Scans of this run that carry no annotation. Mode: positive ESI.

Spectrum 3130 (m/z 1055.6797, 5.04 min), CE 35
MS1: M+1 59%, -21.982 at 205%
m/z	Relative intensity
126.865	14
197.838	20
223.065	22
292.722	17
373.354	19
428.468	20
456.367	21
641.618	20
648.469	28
662.488	51
747.543	34
775.195	23
862.601	36
908.606	104
1055.677	1000

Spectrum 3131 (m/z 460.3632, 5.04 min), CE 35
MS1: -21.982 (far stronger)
m/z	Relative intensity
122.943	51
137.141	55
169.820	52
207.832	55
263.027	65
311.300	57
311.369	53
443.357	155
443.937	64
460.363	1000

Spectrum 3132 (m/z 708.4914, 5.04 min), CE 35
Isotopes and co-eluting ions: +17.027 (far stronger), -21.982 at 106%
m/z	Relative intensity
82.949	93
89.060	282
133.087	260
227.203	151
233.192	178
277.218	122
327.080	116
432.888	98
439.207	248
495.272	549
531.244	110
551.333	332
571.132	107
604.760	108
607.398	364
607.634	116
612.724	101
663.461	505
691.469	230
708.500	1000

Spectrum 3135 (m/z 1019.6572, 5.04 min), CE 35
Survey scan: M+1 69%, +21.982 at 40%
m/z	Relative intensity
120.081	327
121.944	280
124.937	313
136.076	760
159.092	942
212.183	363
284.808	398
331.126	483
348.313	454
354.059	419
461.392	832
479.402	859
507.397	1000
525.408	471
537.401	512
661.161	431
670.462	791
688.475	513
991.661	873

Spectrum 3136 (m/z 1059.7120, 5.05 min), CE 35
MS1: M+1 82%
m/z	Relative intensity
108.978	73
120.081	227
121.900	70
165.201	73
167.951	73
180.820	76
207.113	117
217.098	151
300.135	89
318.146	139
336.155	124
431.230	137
568.241	96
578.299	240
578.540	95
582.293	429
596.310	1000
711.801	106
910.401	96
932.288	106
1059.717	285

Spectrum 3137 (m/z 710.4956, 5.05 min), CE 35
m/z	Relative intensity
87.045	733
89.060	1000
131.071	607
133.087	830
177.114	533
270.991	599
385.062	447
385.150	555
440.211	815
441.216	715
508.162	487
620.209	500

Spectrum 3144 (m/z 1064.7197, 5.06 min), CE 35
m/z	Relative intensity
118.846	333
136.076	435
155.882	389
159.092	634
205.763	457
209.752	448
232.935	612
300.680	530
315.122	497
432.245	477
479.401	703
513.272	841
670.458	710
688.470	536
725.690	536
773.311	676
948.620	705
991.665	1000
1019.652	804

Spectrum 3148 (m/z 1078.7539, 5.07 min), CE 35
m/z	Relative intensity
120.064	45
120.081	161
121.058	39
189.133	58
207.113	72
221.944	75
318.145	127
343.298	71
389.221	74
417.217	80
564.283	231
578.298	136
582.293	1000
596.309	406
676.566	76
865.149	72
941.875	74
971.403	70

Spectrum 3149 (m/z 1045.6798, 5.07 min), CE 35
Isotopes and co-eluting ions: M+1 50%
m/z	Relative intensity
128.960	399
130.065	446
131.951	312
136.076	487
151.004	481
159.092	567
173.981	400
328.887	464
382.237	521
457.431	553
505.418	705
513.274	533
523.427	945
533.413	527
551.421	760
552.052	615
582.294	1000
633.964	539
696.472	877
730.102	520
832.260	552
865.819	547
954.315	567
1045.689	866

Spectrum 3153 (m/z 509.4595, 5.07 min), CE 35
m/z	Relative intensity
73.028	272
85.101	319
89.060	1000
133.086	920
166.951	256
168.968	264
177.112	461
191.031	266
324.099	257
332.798	281
347.075	270
427.428	297
446.376	259
473.436	451
500.207	272

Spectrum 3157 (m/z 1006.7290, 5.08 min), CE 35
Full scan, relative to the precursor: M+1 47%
m/z	Relative intensity
137.131	268
142.933	235
142.983	220
155.072	234
178.999	239
218.227	279
483.306	272
542.295	1000
559.323	514
989.703	529
1006.735	564

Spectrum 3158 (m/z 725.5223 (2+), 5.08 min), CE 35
m/z	Relative intensity
133.086	444
141.871	79
152.919	77
173.454	258
173.463	1000
177.112	239
177.569	77
197.792	83
199.125	151
231.173	93
287.330	91
313.769	113
328.772	90
341.344	112
373.052	89
828.520	132
1025.206	117

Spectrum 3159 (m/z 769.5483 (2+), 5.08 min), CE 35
m/z	Relative intensity
131.103	104
132.266	91
133.086	516
133.533	82
133.973	102
141.645	101
149.307	97
153.021	108
163.632	125
173.454	395
173.464	1000
177.112	368
180.258	110
201.191	121
203.132	133
208.728	124
213.406	128
221.139	284
265.164	142
316.391	137
403.892	151
422.485	126
741.670	134
1102.870	169
1174.234	142

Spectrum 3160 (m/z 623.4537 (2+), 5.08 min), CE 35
m/z	Relative intensity
117.536	157
118.484	162
131.680	158
133.086	1000
173.455	863
173.465	844
177.112	488
195.150	222
221.535	247
266.284	278
278.263	197
311.692	241
331.159	238
332.129	239
434.400	399
446.858	227
488.676	212
548.209	236
585.092	228
822.579	229
1009.756	244

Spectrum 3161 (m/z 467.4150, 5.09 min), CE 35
m/z	Relative intensity
86.077	764
133.086	789
239.150	1000
305.318	698
393.476	759
437.945	706

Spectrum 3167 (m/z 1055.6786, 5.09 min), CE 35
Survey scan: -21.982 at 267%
m/z	Relative intensity
106.851	20
106.969	20
108.130	20
127.859	24
175.104	38
175.861	36
320.376	34
346.701	39
362.298	42
378.448	37
430.125	41
448.177	35
535.276	38
587.762	45
645.370	35
662.486	81
809.542	55
862.602	51
908.608	159
1055.677	1000

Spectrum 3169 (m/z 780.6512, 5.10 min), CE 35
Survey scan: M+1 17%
m/z	Relative intensity
86.096	1000
87.100	157
140.881	118
184.073	373
197.804	117
199.180	176
208.154	119
224.177	147
227.176	194
231.171	841
232.174	529
265.830	132
275.800	122
362.208	138
411.763	136
475.425	174
476.431	302
477.434	273
504.426	229
505.429	439
622.505	156
636.522	441
646.285	129
648.168	123
707.597	361
735.595	616
740.720	132
764.339	143

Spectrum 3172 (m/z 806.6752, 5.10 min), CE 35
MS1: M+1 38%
m/z	Relative intensity
89.060	769
90.865	392
104.904	449
118.109	558
133.086	646
133.890	594
138.027	538
217.916	710
221.012	660
314.275	810
316.205	798
634.522	1000
696.306	883

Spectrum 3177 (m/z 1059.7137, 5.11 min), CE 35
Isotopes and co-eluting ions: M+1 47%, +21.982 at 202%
m/z	Relative intensity
103.054	41
105.948	41
106.888	41
120.081	247
131.016	63
184.014	70
188.142	66
207.113	116
263.180	75
285.207	77
300.135	88
318.146	162
336.156	81
447.207	76
447.327	74
568.316	145
578.298	257
582.293	162
596.309	1000
645.748	65
791.449	71
820.899	79
1059.715	218

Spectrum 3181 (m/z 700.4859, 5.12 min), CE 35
m/z	Relative intensity
87.045	278
89.060	1000
118.955	256
133.087	881
177.114	272
215.860	192
276.272	766
400.231	190
502.467	518
595.565	204
683.537	244

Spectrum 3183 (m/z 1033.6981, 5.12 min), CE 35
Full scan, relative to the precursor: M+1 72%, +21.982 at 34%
m/z	Relative intensity
110.019	71
115.071	83
120.081	286
123.856	92
143.067	91
196.109	129
300.135	137
302.099	136
318.145	278
336.173	171
339.282	128
390.976	160
393.787	143
397.818	160
471.094	137
528.909	129
551.970	129
564.282	387
582.294	1000
596.312	418
610.996	136
966.936	153

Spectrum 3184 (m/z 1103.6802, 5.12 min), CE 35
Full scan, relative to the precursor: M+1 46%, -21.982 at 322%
m/z	Relative intensity
152.833	14
252.800	17
325.267	20
392.297	17
696.472	77
713.476	21
742.483	23
807.368	23
843.523	71
891.460	25
910.601	43
956.608	110
1059.659	32
1103.678	1000

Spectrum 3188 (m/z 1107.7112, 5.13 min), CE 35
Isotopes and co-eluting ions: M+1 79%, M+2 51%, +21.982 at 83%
m/z	Relative intensity
120.081	355
160.040	44
187.144	62
198.981	46
207.113	92
235.109	52
318.145	149
334.372	59
339.094	61
403.234	133
431.229	98
578.298	283
596.309	1000
748.476	70
753.720	61
1099.977	72

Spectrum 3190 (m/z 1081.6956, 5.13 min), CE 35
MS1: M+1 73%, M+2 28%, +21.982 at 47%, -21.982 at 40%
m/z	Relative intensity
112.037	186
120.081	867
123.051	223
180.834	261
186.060	292
432.338	349
474.875	358
531.072	321
596.308	625
597.310	1000
598.312	513
635.506	346
916.175	379
922.864	364
936.636	463

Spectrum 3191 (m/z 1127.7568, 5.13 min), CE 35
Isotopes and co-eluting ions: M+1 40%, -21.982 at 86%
m/z	Relative intensity
116.954	83
120.081	481
125.837	81
133.952	88
138.054	96
207.113	155
252.003	112
300.136	171
321.968	130
403.235	148
404.239	173
506.887	151
528.293	149
578.299	322
579.302	340
596.309	824
597.311	1000
653.015	125
816.724	133
1063.253	157
1082.702	169

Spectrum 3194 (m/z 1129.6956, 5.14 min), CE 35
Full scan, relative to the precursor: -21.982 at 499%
m/z	Relative intensity
109.143	24
124.141	24
157.996	30
199.236	31
349.004	39
385.265	35
547.216	49
598.314	43
624.813	38
629.367	71
633.249	37
647.376	66
651.934	37
691.966	41
722.487	131
806.175	43
823.533	40
902.894	38
915.106	38
969.539	40
982.625	118
993.386	40
1109.019	38
1129.693	1000

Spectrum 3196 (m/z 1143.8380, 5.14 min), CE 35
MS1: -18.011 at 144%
m/z	Relative intensity
109.869	167
109.881	192
117.027	200
152.089	243
193.041	283
278.181	266
421.057	341
475.395	300
657.398	993
661.396	376
675.408	1000
1081.797	344

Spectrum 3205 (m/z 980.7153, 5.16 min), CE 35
m/z	Relative intensity
98.048	313
109.064	302
127.011	313
128.044	355
133.086	704
166.012	489
187.190	482
201.195	392
364.790	474
394.112	512
411.355	523
422.393	509
486.106	522
542.295	1000
562.466	578

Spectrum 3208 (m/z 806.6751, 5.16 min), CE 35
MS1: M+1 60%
m/z	Relative intensity
89.060	367
96.964	345
117.091	402
133.086	573
151.088	490
181.129	494
231.170	1000
282.215	678
344.287	544
497.012	708

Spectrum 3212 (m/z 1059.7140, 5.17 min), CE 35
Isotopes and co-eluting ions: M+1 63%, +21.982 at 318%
m/z	Relative intensity
120.081	193
168.197	64
183.905	65
207.113	165
259.741	77
283.080	80
318.147	78
318.354	86
321.877	75
431.231	165
550.304	82
578.299	438
580.201	70
596.309	1000
661.528	79
741.186	92
902.366	84
1059.722	143

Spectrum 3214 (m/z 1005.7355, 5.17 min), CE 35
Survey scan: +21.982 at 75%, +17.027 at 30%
m/z	Relative intensity
112.076	138
175.079	73
187.144	71
258.144	68
282.175	71
319.143	74
333.844	70
361.384	67
376.882	86
515.660	68
518.128	70
540.315	308
558.325	1000
717.451	77
756.988	72
963.320	84
987.719	240
1005.734	211

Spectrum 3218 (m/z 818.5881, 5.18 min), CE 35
m/z	Relative intensity
89.060	963
106.860	542
126.004	603
133.086	707
150.930	587
267.192	813
305.134	887
339.254	1000
456.036	957

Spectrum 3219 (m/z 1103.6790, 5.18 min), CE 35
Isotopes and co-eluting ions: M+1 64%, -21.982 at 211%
m/z	Relative intensity
136.022	16
136.930	16
193.119	19
210.251	21
336.980	22
387.367	22
400.162	27
413.454	21
430.486	27
546.840	24
696.473	62
843.521	42
910.601	31
912.585	31
956.608	151
1046.087	24
1103.678	1000

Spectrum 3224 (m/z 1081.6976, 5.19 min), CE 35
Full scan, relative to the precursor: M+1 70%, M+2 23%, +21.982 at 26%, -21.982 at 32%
m/z	Relative intensity
103.044	69
104.953	70
110.850	81
110.931	104
120.081	1000
121.084	148
141.912	103
144.022	97
175.965	108
201.920	135
207.113	254
235.109	119
318.145	258
336.171	151
482.575	150
544.787	126
564.283	175
578.299	286
579.301	356
582.294	447
583.297	541
596.308	754
597.312	897
603.055	154
836.252	146
1051.719	136

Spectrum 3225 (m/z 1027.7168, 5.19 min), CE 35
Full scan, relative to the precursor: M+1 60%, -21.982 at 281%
m/z	Relative intensity
102.928	7
136.925	8
152.128	8
152.170	9
164.179	9
177.848	10
336.131	10
366.212	15
449.251	14
800.241	12
976.133	10
983.690	92
999.718	26
1009.706	47
1027.716	1000

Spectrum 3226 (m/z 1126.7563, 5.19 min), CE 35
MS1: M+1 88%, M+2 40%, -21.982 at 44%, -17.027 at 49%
m/z	Relative intensity
119.897	86
120.081	605
171.050	102
185.235	91
206.143	102
207.113	167
294.058	116
318.145	182
323.336	116
335.240	112
339.376	133
371.348	127
542.191	128
564.280	127
578.299	353
582.293	572
596.308	1000
597.316	135

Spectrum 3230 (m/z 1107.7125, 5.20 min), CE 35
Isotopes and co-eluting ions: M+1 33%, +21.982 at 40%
m/z	Relative intensity
120.081	476
135.970	81
154.917	94
168.850	86
202.001	105
244.271	100
294.339	110
363.736	105
403.235	159
419.124	117
578.297	408
596.309	1000
748.353	122

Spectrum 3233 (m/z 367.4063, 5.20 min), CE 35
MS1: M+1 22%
m/z	Relative intensity
72.097	11
93.868	10
112.861	9
114.147	11
228.898	11
234.245	13
240.133	14
367.406	1000

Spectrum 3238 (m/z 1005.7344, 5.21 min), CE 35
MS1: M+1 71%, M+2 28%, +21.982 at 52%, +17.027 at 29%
m/z	Relative intensity
173.794	267
300.808	412
542.202	308
558.327	385
559.329	1000
560.332	770
989.732	663

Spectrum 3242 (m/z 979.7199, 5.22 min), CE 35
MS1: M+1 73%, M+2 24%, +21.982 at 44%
m/z	Relative intensity
112.076	180
115.027	151
121.083	105
132.910	124
136.879	132
137.889	134
190.834	153
192.178	153
413.193	177
540.317	365
558.326	1000
961.711	386
979.719	316

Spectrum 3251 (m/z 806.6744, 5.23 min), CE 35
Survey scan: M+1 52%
m/z	Relative intensity
89.060	724
100.005	640
172.187	892
196.908	923
199.892	860
219.872	700
221.255	793
228.932	880
230.783	784
230.802	1000
300.372	919
329.708	839
542.676	938

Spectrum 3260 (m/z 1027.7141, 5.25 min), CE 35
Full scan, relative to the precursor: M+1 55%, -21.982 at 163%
m/z	Relative intensity
410.240	8
464.734	7
602.052	7
615.492	7
820.807	7
939.661	10
965.678	11
983.689	69
999.721	26
1009.704	30
1027.716	1000

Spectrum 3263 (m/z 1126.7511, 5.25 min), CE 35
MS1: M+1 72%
m/z	Relative intensity
120.081	638
131.100	179
157.172	230
168.955	229
170.934	232
180.106	197
440.669	246
483.224	241
489.129	240
564.282	466
582.293	1000
596.307	600
679.020	271
793.607	231

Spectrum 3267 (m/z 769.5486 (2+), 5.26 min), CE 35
m/z	Relative intensity
131.070	62
133.086	977
161.117	60
173.461	1000
177.112	503
221.139	176
229.653	56
243.151	99
265.165	112
283.175	61
292.964	58
341.343	142
385.369	130
397.246	78
509.495	69
761.534	174
769.549	228
828.516	70
987.596	57
1036.768	90
1124.824	79
1125.830	106
1168.852	79
1212.872	68
1213.877	97
1237.085	60
1300.928	82
1342.060	64

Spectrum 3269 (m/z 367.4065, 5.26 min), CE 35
m/z	Relative intensity
117.091	24
124.925	23
241.793	21
252.245	22
367.406	1000

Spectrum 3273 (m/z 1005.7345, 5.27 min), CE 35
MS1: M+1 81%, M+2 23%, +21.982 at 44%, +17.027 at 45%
m/z	Relative intensity
102.885	32
112.076	133
122.108	33
132.821	37
150.082	39
155.934	35
169.129	36
207.938	40
230.151	55
237.035	43
240.799	40
258.145	85
319.824	54
326.182	46
341.184	78
353.218	57
353.402	44
505.279	50
513.305	64
514.300	52
540.316	439
558.326	1000
606.713	51
773.600	45
987.720	264
1005.732	517

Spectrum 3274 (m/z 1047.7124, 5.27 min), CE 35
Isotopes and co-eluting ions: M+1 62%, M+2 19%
m/z	Relative intensity
106.886	21
120.081	142
130.117	28
132.883	29
166.079	29
180.939	29
187.145	49
188.144	44
189.102	36
207.113	100
224.755	35
231.113	35
234.236	36
274.040	32
300.134	75
318.146	131
336.173	65
403.235	110
413.220	51
431.231	102
465.214	46
501.558	37
508.802	39
521.428	36
550.303	62
560.286	49
578.299	347
596.309	1000

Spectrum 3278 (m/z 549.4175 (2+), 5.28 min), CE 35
m/z	Relative intensity
123.117	84
132.045	274
133.086	126
135.117	69
148.040	134
148.415	75
150.055	119
173.460	824
174.055	205
175.149	92
188.071	76
228.103	77
229.241	73
259.243	76
278.176	84
315.079	70
355.336	77
365.322	121
367.338	354
369.353	335
385.348	182
488.391	777
498.375	321
516.385	1000
534.398	150
551.463	134
551.525	527
554.602	84

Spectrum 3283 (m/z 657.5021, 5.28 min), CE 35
m/z	Relative intensity
89.032	380
89.060	1000
133.086	578
137.967	368
158.847	421
168.154	397
220.116	418
385.224	398
389.381	376

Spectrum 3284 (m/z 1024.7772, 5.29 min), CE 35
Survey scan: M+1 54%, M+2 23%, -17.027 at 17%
m/z	Relative intensity
106.054	48
112.076	87
169.151	66
187.145	76
189.965	65
236.953	64
342.306	71
458.030	70
540.314	303
541.317	200
558.326	776
559.329	758
759.128	90
962.709	343
980.721	1000

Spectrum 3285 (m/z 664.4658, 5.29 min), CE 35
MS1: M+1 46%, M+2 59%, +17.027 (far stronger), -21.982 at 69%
m/z	Relative intensity
89.060	231
133.086	224
146.809	79
166.063	80
198.186	90
233.190	107
277.217	144
354.832	75
403.687	98
440.208	87
440.360	78
496.271	222
499.782	80
566.555	111
618.762	85
647.437	164
664.469	1000

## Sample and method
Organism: Homo sapiens
MS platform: Obitrap ID-X Tribrid
Material: tibial bone
Decomposition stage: Skeletonised
Method: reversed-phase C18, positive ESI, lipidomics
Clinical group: deceased body donor
Time: 219 days post-mortem
Project: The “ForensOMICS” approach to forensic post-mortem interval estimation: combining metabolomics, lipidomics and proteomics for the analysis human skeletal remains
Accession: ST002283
